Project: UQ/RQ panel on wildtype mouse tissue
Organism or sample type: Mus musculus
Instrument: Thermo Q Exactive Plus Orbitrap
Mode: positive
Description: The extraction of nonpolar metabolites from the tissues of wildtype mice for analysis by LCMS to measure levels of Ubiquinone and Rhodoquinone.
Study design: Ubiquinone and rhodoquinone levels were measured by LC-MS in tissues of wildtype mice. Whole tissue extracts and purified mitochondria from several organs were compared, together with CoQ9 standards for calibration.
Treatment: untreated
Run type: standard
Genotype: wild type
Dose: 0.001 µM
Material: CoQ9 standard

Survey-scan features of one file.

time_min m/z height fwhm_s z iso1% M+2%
8.65 714.7 1.4e4 4 - - -
8.65 633.6 9.9e3 2 - - -
8.65 684.4 9.3e3 3 - - -
8.65 657.5 1.5e4 1 - - -
8.65 659.5 1.3e4 3 - - -
8.65 611.6 1.3e4 4 - - -
8.65 701.5 9.4e3 3 - - -
8.65 817.6 9.3e3 3 1 60 -
8.65 829.6 1.3e4 2 - - -
8.65 661.5 1.2e4 3 - - -
8.66 638.6 2.3e4 2 - - -
8.66 657.5 1.8e4 1 - - -
8.66 877.7 1.2e4 5 - - -
8.66 656.5 1.1e4 1 - - -
8.66 816.6 9.6e3 3 - - -
8.66 696.7 3.0e4 5 1 36 -
8.66 716.7 1.2e4 2 - - -
8.66 613.6 3.8e4 1 - - -
8.66 730.7 1.2e4 5 - - -
8.66 615.6 5.1e4 2 - - -
8.66 610.6 2.7e4 3 - - -
8.66 605.5 1.5e4 1 - - -
8.66 694.5 9.5e3 17 - - -
8.67 646.8 1.6e4 2 - - -
8.67 840.7 1.5e4 4 - - -
8.67 843.7 1.4e4 2 - - -
8.67 771.6 1.3e4 1 - - -
8.67 682.8 1.1e4 1 - - -
8.67 860.7 9.7e3 6 - - -
8.67 628.5 2.3e4 3 - - -
8.67 697.6 1.5e4 1 - - -
8.67 877.7 1.0e4 2 - - -
8.68 618.6 1.0e4 2 - - -
8.69 638.6 2.0e4 6 - - -
8.69 613.6 3.3e4 2 - - -
8.69 646.8 1.6e4 2 - - -
8.69 657.5 1.5e4 1 - - -
8.69 815.6 1.3e4 3 - - -
8.69 662.7 1.1e4 1 - - -
8.69 817.6 1.0e4 2 - - -
8.69 668.6 3.3e4 3 - - -
8.70 833.6 1.1e4 2 1 58 -
8.70 642.5 1.6e4 1 1 50 -
8.70 703.5 1.3e4 1 1 71 -
8.70 639.6 1.0e4 2 - - -
8.71 641.5 1.3e4 1 - - -
8.71 659.5 1.2e4 2 - - -
8.71 661.5 1.2e4 3 - - -
8.71 833.6 1.0e4 2 - - -
8.71 714.7 1.0e4 1 - - -
8.71 610.6 2.6e4 2 1 56 -
8.71 857.7 2.3e4 3 - - -
8.71 757.6 1.6e4 5 - - -
8.71 888.8 1.5e4 4 - - -
8.71 829.6 1.3e4 1 - - -
8.71 698.8 9.8e3 3 - - -
8.71 975.7 9.1e3 9 - - -
8.71 629.5 1.9e4 13 - - -
8.71 604.6 1.7e4 3 - - -
8.71 657.5 1.6e4 2 - - -
8.71 771.6 1.3e4 2 - - -
8.71 781.6 1.3e4 3 - - -
8.71 779.6 1.1e4 2 - - -
8.71 731.5 1.1e4 2 - - -
8.71 618.6 9.8e3 2 - - -
8.71 834.6 9.6e3 4 - - -
8.72 846.6 1.2e4 2 - - -
8.72 791.6 1.1e4 19 - - -
8.72 628.5 2.1e4 3 - - -
8.72 840.7 1.3e4 2 - - -
8.73 874.8 1.0e4 4 - - -
8.73 615.6 5.5e4 6 - - -
8.74 757.6 1.1e4 1 - - -
8.74 744.6 1.1e4 2 - - -
8.74 862.6 9.3e3 7 - - -
8.74 943.7 2.4e4 12 - - -
8.74 841.7 2.3e4 8 - - -
8.74 659.5 1.3e4 2 - - -
8.74 888.7 1.1e4 3 - - -
8.74 743.5 1.1e4 1 - - -
8.74 682.8 1.0e4 3 - - -
8.74 652.5 1.0e4 1 - - -
8.74 877.7 9.8e3 3 1 77 -
8.74 771.6 1.1e4 3 - - -
8.74 611.6 1.1e4 3 - - -
8.74 656.5 9.7e3 2 - - -
8.74 794.6 9.3e3 2 - - -
8.74 668.6 3.4e4 1 - - -
8.75 634.5 4.1e4 68 - - -
8.75 773.6 1.8e4 3 - - -
8.75 714.7 1.2e4 3 - - -
8.75 843.7 1.2e4 1 - - -
8.75 900.8 1.0e4 2 - - -
8.75 852.7 1.0e4 3 - - -
8.75 698.7 9.8e3 2 - - -
8.75 657.5 1.5e4 1 - - -
8.75 662.7 1.2e4 1 - - -
8.76 628.5 2.0e4 2 - - -
8.76 668.6 3.1e4 1 - - -
8.76 686.4 4.1e4 7 - - -
8.76 613.6 3.9e4 3 - - -
8.76 629.5 2.0e4 2 - - -
8.76 646.8 1.6e4 2 - - -
8.76 771.6 1.5e4 2 - - -
8.76 829.6 1.5e4 5 - - -
8.76 757.6 1.4e4 1 - - -
8.76 618.6 1.2e4 2 - - -
8.77 815.6 1.2e4 4 - - -
8.77 641.5 1.1e4 2 - - -
8.77 632.8 1.3e4 1 - - -
8.77 857.6 2.5e4 1 - - -
8.77 873.7 1.1e4 16 - - -
8.77 846.6 9.7e3 9 - - -
8.78 611.6 1.1e4 2 - - -
8.78 782.7 1.1e4 27 - - -
8.78 698.8 1.0e4 1 - - -
8.78 661.5 1.0e4 2 - - -
8.78 682.8 9.9e3 2 - - -
8.78 807.6 9.9e3 10 - - -
8.78 790.6 9.8e3 6 - - -
8.78 817.6 9.5e3 2 - - -
8.78 766.8 9.4e3 14 - - -
8.78 815.6 1.1e4 2 - - -
8.78 668.6 3.1e4 1 - - -
8.78 638.6 2.1e4 3 - - -
8.78 689.5 1.1e4 9 - - -
8.78 704.5 9.3e3 3 - - -
8.79 613.6 3.6e4 1 - - -
8.79 857.7 2.2e4 1 - - -
8.79 646.8 1.3e4 1 - - -
8.79 659.5 1.1e4 1 - - -
8.79 698.8 1.0e4 1 - - -
8.79 888.7 1.3e4 3 - - -
8.79 668.6 3.0e4 1 - - -
8.79 697.6 1.2e4 1 - - -
8.79 719.5 1.0e4 6 - - -
8.80 628.5 2.4e4 6 - - -
8.80 684.5 1.1e4 4 - - -
8.80 970.7 9.5e3 6 - - -
8.80 854.6 9.1e3 7 - - -
8.80 646.7 1.2e4 1 - - -
8.80 843.7 1.3e4 4 - - -
8.81 877.7 1.3e4 3 - - -
8.81 657.5 1.6e4 2 - - -
8.81 642.5 1.6e4 8 1 53 -
8.81 661.5 1.2e4 2 - - -
8.81 698.8 1.1e4 2 - - -
8.81 656.5 9.1e3 1 - - -
8.81 850.7 9.1e3 2 - - -
8.81 610.6 2.9e4 5 - - -
8.81 696.6 2.3e4 1 - - -
8.81 629.5 2.1e4 3 - - -
8.81 773.6 1.6e4 3 - - -
8.81 731.5 1.1e4 4 - - -
8.81 682.8 1.1e4 3 - - -
8.82 613.6 3.8e4 3 - - -
8.82 659.5 1.4e4 3 - - -
8.82 845.6 1.0e4 3 - - -
8.82 757.6 1.3e4 4 - - -
8.82 771.6 1.0e4 3 - - -
8.82 817.6 1.0e4 1 - - -
8.83 641.6 1.4e4 3 - - -
8.83 888.7 1.2e4 1 - - -
8.83 611.6 1.0e4 1 - - -
8.83 661.5 1.2e4 2 1 64 -
8.83 660.5 1.5e4 40 - - -
8.84 631.6 1.1e4 9 - - -
8.84 771.6 9.3e3 1 - - -
8.84 680.5 5.8e4 8 - - -
8.84 603.5 6.3e4 4 - - -
8.84 615.6 5.5e4 2 - - -
8.84 644.5 2.5e4 53 - - -
8.84 696.6 2.5e4 2 - - -
8.84 857.7 2.3e4 3 - - -
8.84 657.5 1.7e4 1 - - -
8.84 659.5 1.5e4 1 - - -
8.84 714.7 1.3e4 3 - - -
8.84 618.6 1.1e4 4 1 54 -
8.84 817.6 1.0e4 2 - - -
8.84 816.6 9.8e3 9 - - -
8.84 620.4 4.3e4 12 - - -
8.84 843.7 1.3e4 3 1 66 -
8.84 757.6 1.1e4 2 - - -
8.84 698.7 9.4e3 2 - - -
8.85 771.6 1.2e4 1 - - -
8.85 773.6 1.6e4 1 - - -
8.85 829.6 1.2e4 5 - - -
8.85 831.6 9.6e3 12 - - -
8.86 704.5 9.5e3 2 - - -
8.86 656.5 9.0e3 2 - - -
8.87 697.6 1.4e4 3 1 69 -
8.87 610.6 2.7e4 2 1 57 -
8.87 657.5 1.9e4 2 - - -
8.87 641.4 1.8e4 2 - - -
8.87 601.5 1.7e4 1 1 33 -
8.87 675.5 1.6e4 18 - - -
8.87 771.6 1.1e4 3 - - -
8.87 704.5 1.0e4 2 - - -
8.87 643.5 1.0e4 5 - - -
8.87 943.7 2.6e4 11 - - -
